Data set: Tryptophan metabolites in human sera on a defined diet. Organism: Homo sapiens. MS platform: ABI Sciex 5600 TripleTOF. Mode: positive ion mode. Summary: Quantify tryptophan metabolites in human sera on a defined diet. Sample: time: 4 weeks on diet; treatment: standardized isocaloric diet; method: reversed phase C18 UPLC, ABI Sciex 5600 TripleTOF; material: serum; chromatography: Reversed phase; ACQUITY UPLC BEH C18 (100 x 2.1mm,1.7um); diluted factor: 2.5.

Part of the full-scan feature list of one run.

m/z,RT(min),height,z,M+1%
187.115,7.67,3.2e3,-,-
123.091,7.67,1.6e3,-,-
151.090,7.67,9.0e2,-,-
95.093,7.67,8.4e2,-,-
195.120,7.71,1.5e3,-,-
299.181,7.82,5.3e3,-,-
259.183,7.82,3.3e3,-,-
139.125,7.90,3.7e3,-,-
186.077,7.90,8.3e2,-,-
312.254,7.94,8.9e2,-,-
333.183,7.98,1.5e4,1,30
299.179,8.01,2.7e3,-,-
367.184,8.05,9.7e3,-,-
68.016,8.05,1.3e3,-,-
140.105,8.09,9.3e2,-,-
198.170,8.13,2.3e3,-,-
158.977,8.17,2.8e3,-,-
267.150,8.17,9.5e2,1,11
283.182,8.17,9.0e2,-,-
124.976,8.17,8.7e2,-,-
227.153,8.21,8.8e2,-,-
301.184,8.24,8.3e2,-,-
269.206,8.28,1.2e3,-,-
327.216,8.28,1.2e3,-,-
299.175,8.32,1.4e3,-,-
139.124,8.36,2.2e3,-,-
333.183,8.43,8.0e3,-,-
299.173,8.55,1.2e3,-,-
287.219,8.59,4.4e3,-,-
327.216,8.59,3.2e3,-,-
269.204,8.59,9.6e2,-,-
229.168,8.66,1.3e5,-,-
269.166,8.66,1.1e5,1,19
230.171,8.66,5.9e4,1,9
171.119,8.66,1.6e4,1,9
247.182,8.66,1.4e4,1,12
300.101,8.66,7.8e3,-,-
125.107,8.66,7.0e3,-,-
211.155,8.66,2.8e3,1,13
273.201,8.66,2.3e3,1,15
228.449,8.66,2.2e3,-,-
97.109,8.66,2.1e3,-,-
292.246,8.66,1.2e3,-,-
153.106,8.66,9.5e2,-,-
266.159,8.66,8.9e2,-,-
249.185,8.74,4.3e3,-,-
313.199,8.78,2.1e3,1,17
299.175,8.78,1.1e3,-,-
225.135,8.78,9.1e2,-,-
229.168,8.82,8.4e4,1,23
269.166,8.82,6.9e4,1,20
300.101,8.82,9.2e3,1,19
171.119,8.82,8.7e3,-,-
247.181,8.82,6.8e3,-,-
125.107,8.82,4.1e3,-,-
285.138,8.82,2.4e3,-,-
303.109,8.82,1.6e3,-,-
291.152,8.82,1.2e3,-,-
341.133,8.82,1.2e3,-,-
367.184,8.89,3.3e3,-,-
292.222,8.89,9.2e2,-,-
314.269,8.93,2.7e3,1,28
273.201,9.01,9.1e2,-,-
222.171,9.09,2.2e3,1,20
200.186,9.09,1.7e3,1,24
253.170,9.09,1.0e3,-,-
183.157,9.09,1.0e3,-,-
283.222,9.20,1.4e3,1,19
341.234,9.20,1.0e3,-,-
96.969,9.32,2.2e3,-,-
158.977,9.32,2.0e3,-,-
130.978,9.32,1.3e3,-,-
112.966,9.32,1.2e3,-,-
255.188,9.32,9.0e2,-,-
89.947,9.32,8.4e2,-,-
212.187,9.35,1.0e4,-,-
295.185,9.35,4.5e3,-,-
252.185,9.35,4.4e3,-,-
273.200,9.35,1.5e3,-,-
279.154,9.35,8.9e2,-,-
201.133,9.39,2.0e3,-,-
124.976,9.39,1.0e3,-,-
301.237,9.58,1.8e3,-,-
341.235,9.58,1.1e3,-,-
283.184,9.66,1.6e4,1,20
243.186,9.66,1.1e4,1,23
261.199,9.66,5.8e3,-,-
413.228,9.66,1.2e3,1,20
373.231,9.66,1.0e3,-,-
157.101,9.70,2.1e3,-,-
225.173,9.70,1.0e3,-,-
327.217,9.74,2.3e4,1,19
287.219,9.74,1.8e4,1,21
229.168,9.74,2.1e3,1,14
347.272,9.78,1.4e3,-,-
325.287,9.78,1.2e3,-,-
316.285,9.81,2.0e4,-,-
328.287,9.81,2.5e3,-,-
327.216,9.89,2.9e4,1,16
243.186,9.89,2.3e4,1,14
287.219,9.89,1.9e4,1,15
283.185,9.89,1.7e4,1,15
263.203,9.93,4.7e3,-,-
214.203,9.93,2.1e3,-,-
224.189,9.93,1.6e3,-,-
241.218,9.97,4.6e3,-,-
269.203,9.97,8.9e2,-,-
225.134,10.01,2.9e3,-,-
185.136,10.01,2.2e3,-,-
125.107,10.01,1.0e3,-,-
199.154,10.04,1.3e3,-,-
327.217,10.35,2.2e3,1,19
315.171,10.35,2.0e3,-,-
237.136,10.39,4.2e3,-,-
215.151,10.39,2.3e3,-,-
295.186,10.39,1.5e3,1,23
330.304,10.39,8.8e2,-,-
236.188,10.43,6.3e3,1,15
214.203,10.43,5.1e3,1,13
197.174,10.43,1.3e3,1,17
213.169,10.43,1.3e3,-,-
226.204,10.50,2.1e4,1,17
266.203,10.50,1.1e4,-,-
208.192,10.50,1.0e3,-,-
309.203,10.50,8.3e2,-,-
355.252,10.58,2.8e3,-,-
279.189,10.66,1.4e3,-,-
352.288,10.66,1.0e3,1,33
341.233,10.70,3.2e3,-,-
274.306,10.70,2.3e3,-,-
427.246,10.73,8.6e3,1,23
369.234,10.73,5.5e3,-,-
387.249,10.73,4.3e3,-,-
342.305,10.73,3.2e3,-,-
361.289,10.73,1.1e3,-,-
257.202,10.81,1.5e5,-,-
275.215,10.81,1.2e5,1,28
258.206,10.81,6.6e4,-,-
298.205,10.81,5.7e4,-,-
171.118,10.81,2.7e4,-,-
239.190,10.81,7.1e3,1,13
125.107,10.81,7.0e3,-,-
313.175,10.81,3.7e3,1,13
221.177,10.81,1.7e3,-,-
297.201,10.85,8.1e4,-,-
328.135,10.85,6.5e3,-,-
319.187,10.85,1.6e3,1,17
301.236,10.89,1.6e3,-,-
290.303,10.93,2.6e3,-,-
181.105,10.93,1.0e3,-,-
341.234,11.00,3.6e3,-,-
246.180,11.00,2.8e3,1,17
342.306,11.00,2.5e3,-,-
215.150,11.00,1.3e3,-,-
279.190,11.00,8.6e2,1,23
297.202,11.08,1.4e4,1,19
257.203,11.08,1.4e4,1,20
255.235,11.08,4.0e3,-,-
355.215,11.08,2.3e3,-,-
383.252,11.08,1.9e3,-,-
328.135,11.08,1.5e3,-,-
315.217,11.08,1.4e3,-,-
373.317,11.08,1.2e3,-,-
441.263,11.16,2.4e4,1,28
401.265,11.16,1.9e4,1,26
283.184,11.16,5.2e3,-,-
243.186,11.16,2.3e3,-,-
336.290,11.16,2.1e3,-,-
472.197,11.16,1.8e3,-,-
419.278,11.16,1.6e3,1,27
296.293,11.16,1.5e3,-,-
464.342,11.16,1.3e3,-,-
436.306,11.16,1.2e3,-,-
463.247,11.16,8.8e2,-,-
457.236,11.16,8.4e2,-,-
302.249,11.23,3.2e3,-,-
242.311,11.23,1.1e3,-,-
158.977,11.31,1.4e3,1,11
207.160,11.31,9.2e2,-,-
96.968,11.39,1.6e3,-,-
310.273,11.39,1.6e3,-,-
354.303,11.39,1.3e3,-,-
239.152,11.39,1.1e3,-,-
375.307,11.42,2.1e3,1,28
348.256,11.42,1.4e3,-,-
355.308,11.42,1.1e3,-,-
130.978,11.42,1.0e3,-,-
112.965,11.42,1.0e3,-,-
281.205,11.42,8.9e2,-,-
277.173,11.42,8.7e2,-,-
54.011,11.46,1.5e4,-,-
68.016,11.46,1.2e3,-,-
485.295,11.50,2.6e3,-,-
356.322,11.58,1.1e4,1,24
336.290,11.58,5.9e3,1,22
296.293,11.58,3.1e3,-,-
240.222,11.58,1.5e3,-,-
158.170,11.65,1.9e3,-,-
310.273,11.65,1.3e3,-,-
250.206,11.69,5.6e3,1,19
211.191,11.69,1.0e3,-,-
268.218,11.69,8.5e2,-,-
355.250,11.73,4.4e4,1,23
315.253,11.73,2.3e4,1,24
228.220,11.73,6.6e3,1,13
229.168,11.73,6.3e3,1,16
378.330,11.73,2.1e3,-,-
383.250,11.73,1.2e3,1,26
251.153,11.73,1.1e3,-,-
333.266,11.73,8.9e2,-,-
257.203,11.77,1.4e3,-,-
371.227,11.77,8.6e2,1,27
296.293,11.81,2.6e3,1,23
411.288,11.85,2.9e3,-,-
145.136,11.85,2.8e3,-,-
499.315,11.85,2.6e3,-,-
257.099,11.85,2.5e3,-,-
441.301,11.85,1.2e3,-,-
459.316,11.85,1.1e3,-,-
311.218,11.88,5.1e4,-,-
271.221,11.88,3.5e4,-,-
289.234,11.88,1.7e4,-,-
185.135,11.88,1.1e3,-,-
423.250,11.96,1.4e3,-,-
354.301,11.96,1.1e3,-,-
277.172,12.00,2.2e3,-,-
211.155,12.00,2.1e3,-,-
251.153,12.00,2.0e3,-,-
255.188,12.00,1.9e3,-,-
299.174,12.00,1.0e3,1,32
262.207,12.00,9.7e2,-,-
455.281,12.04,9.2e3,1,21
336.290,12.04,4.4e3,-,-
415.284,12.04,4.0e3,1,14
352.288,12.04,3.4e3,-,-
296.292,12.04,2.0e3,1,23
358.340,12.04,1.2e3,-,-
443.318,12.11,7.1e3,1,24
483.316,12.11,7.0e3,-,-
311.219,12.11,2.3e3,-,-
461.332,12.11,2.2e3,1,27
425.305,12.11,1.4e3,-,-
257.204,12.15,1.5e3,-,-
370.339,12.19,1.8e4,-,-
309.167,12.19,1.4e3,-,-
335.276,12.19,8.4e2,-,-
389.323,12.27,3.2e3,-,-
245.106,12.27,1.3e3,-,-
403.315,12.27,1.3e3,1,21
367.339,12.27,1.2e3,-,-
149.038,12.27,1.0e3,-,-
353.290,12.27,8.4e2,-,-
397.267,12.34,2.4e3,1,30
357.270,12.34,1.2e3,1,33
437.268,12.38,1.3e3,-,-
471.304,12.38,9.0e2,-,-
469.299,12.42,1.3e4,-,-
229.168,12.42,1.3e4,1,17
294.276,12.42,3.2e3,1,32
251.154,12.42,2.3e3,-,-
312.289,12.42,2.1e3,-,-
373.318,12.42,1.6e3,1,31
355.305,12.42,1.2e3,-,-
478.255,12.42,1.1e3,-,-
353.235,12.42,1.0e3,-,-
255.239,12.42,1.0e3,-,-
369.269,12.46,1.3e4,-,-
329.271,12.46,6.5e3,1,22
425.266,12.46,3.6e3,-,-
350.272,12.46,2.3e3,1,20
332.257,12.46,1.0e3,-,-
392.342,12.46,9.9e2,1,23
264.223,12.50,1.2e3,-,-
483.353,12.50,1.2e3,-,-
242.238,12.50,1.1e3,1,26
276.225,12.54,1.5e3,-,-
373.357,12.54,1.4e3,-,-
411.285,12.54,8.7e2,-,-
325.236,12.57,4.2e4,-,-
285.239,12.57,3.0e4,1,26
303.252,12.57,1.8e4,-,-
429.301,12.57,7.4e3,1,26
414.350,12.57,6.3e3,1,31
450.376,12.57,5.4e3,-,-
473.333,12.57,4.6e3,-,-
338.306,12.57,3.3e3,-,-
472.362,12.57,2.0e3,-,-
478.255,12.57,1.5e3,-,-
281.205,12.57,1.1e3,-,-
334.274,12.61,5.8e3,-,-
294.276,12.61,3.1e3,-,-
312.289,12.61,1.6e3,-,-
241.206,12.61,1.0e3,-,-
352.287,12.61,9.3e2,-,-
381.270,12.65,1.5e3,-,-
339.217,12.69,8.9e3,-,-
398.374,12.69,4.2e3,-,-
251.156,12.73,5.7e3,-,-
328.286,12.73,1.7e3,-,-
287.180,12.73,1.0e3,-,-
378.286,12.77,1.3e4,1,25
483.316,12.77,1.2e4,1,28
439.284,12.77,1.2e4,-,-
443.318,12.77,1.0e4,1,30
311.219,12.77,8.5e3,1,21
229.168,12.77,4.6e3,-,-
417.299,12.77,4.6e3,1,24
209.139,12.77,3.7e3,-,-
411.285,12.77,2.6e3,1,25
316.321,12.77,2.3e3,-,-
422.372,12.77,2.0e3,-,-
461.333,12.77,1.9e3,1,27
271.220,12.77,1.6e3,-,-
262.283,12.77,1.5e3,-,-
478.356,12.77,1.4e3,-,-
451.284,12.77,1.2e3,-,-
364.326,12.77,9.5e2,1,35
371.287,12.80,2.2e3,1,26
324.328,12.80,1.3e3,1,24
241.206,12.80,1.0e3,-,-
383.286,12.84,1.3e5,-,-
343.288,12.84,9.0e4,-,-
424.394,12.84,1.5e4,-,-
362.305,12.84,1.1e4,-,-
257.204,12.84,3.4e3,1,19
407.370,12.84,2.1e3,-,-
463.289,12.88,2.9e4,1,34
342.319,12.88,4.5e3,2,43
339.254,12.88,3.5e3,-,-
356.394,12.92,3.4e3,-,-
417.333,12.92,2.3e3,-,-
461.364,12.92,1.9e3,1,22
423.334,12.92,1.3e3,1,34
373.300,12.96,1.5e3,-,-
329.268,12.96,8.4e2,-,-
332.370,13.00,3.8e3,-,-
292.260,13.00,1.5e3,-,-
498.335,13.03,2.9e4,1,3
497.333,13.03,1.9e4,-,-
339.254,13.03,1.3e4,-,-
457.335,13.03,1.3e4,1,25
299.255,13.03,8.9e3,-,-
338.306,13.03,4.1e3,-,-
256.255,13.03,4.0e3,1,18
298.308,13.03,3.7e3,-,-
475.349,13.03,3.0e3,-,-
316.321,13.03,2.9e3,-,-
278.240,13.03,2.4e3,-,-
195.158,13.03,1.8e3,-,-
295.223,13.03,1.3e3,-,-
450.412,13.03,1.1e3,-,-
415.262,13.07,9.6e3,-,-
437.247,13.07,6.9e3,1,32
492.375,13.07,1.7e3,-,-
336.291,13.11,6.4e3,1,22
195.122,13.11,6.3e3,1,11
167.087,13.11,4.6e3,1,9
314.306,13.11,3.0e3,1,20
296.293,13.11,2.9e3,1,27
357.345,13.11,1.5e3,-,-
478.386,13.11,9.5e2,-,-
425.304,13.15,2.8e3,1,26
385.304,13.15,1.7e3,1,29
254.276,13.15,1.4e3,1,18
415.369,13.15,9.3e2,-,-
186.204,13.15,9.1e2,-,-
468.366,13.19,8.1e3,-,-
326.416,13.19,2.7e3,-,-
353.236,13.19,1.2e3,-,-
381.280,13.19,1.1e3,-,-
421.272,13.19,9.1e2,-,-
423.250,13.23,3.4e3,-,-
401.266,13.23,1.8e3,-,-
325.237,13.23,1.1e3,-,-
380.301,13.26,4.3e4,-,-
397.304,13.26,1.6e4,1,20
357.307,13.26,6.4e3,-,-
339.255,13.26,1.8e3,-,-
122.107,13.26,1.3e3,-,-
471.353,13.30,1.4e4,-,-
427.321,13.30,1.2e4,-,-
489.366,13.30,8.8e3,1,38
405.253,13.30,1.0e3,-,-
468.365,13.34,6.9e4,-,-
257.203,13.34,4.2e4,1,18
278.279,13.34,1.7e4,1,19
318.278,13.34,1.3e4,1,21
279.189,13.34,6.6e3,1,16
261.251,13.34,2.2e3,1,18
171.119,13.34,2.2e3,-,-
239.190,13.34,1.3e3,-,-
415.262,13.34,1.2e3,-,-
243.237,13.34,1.1e3,-,-
475.382,13.38,4.6e3,-,-
336.291,13.38,3.6e3,-,-
334.274,13.38,2.3e3,-,-
296.292,13.38,2.3e3,-,-
314.306,13.38,1.9e3,-,-
453.397,13.38,1.3e3,-,-
414.348,13.38,8.8e2,-,-
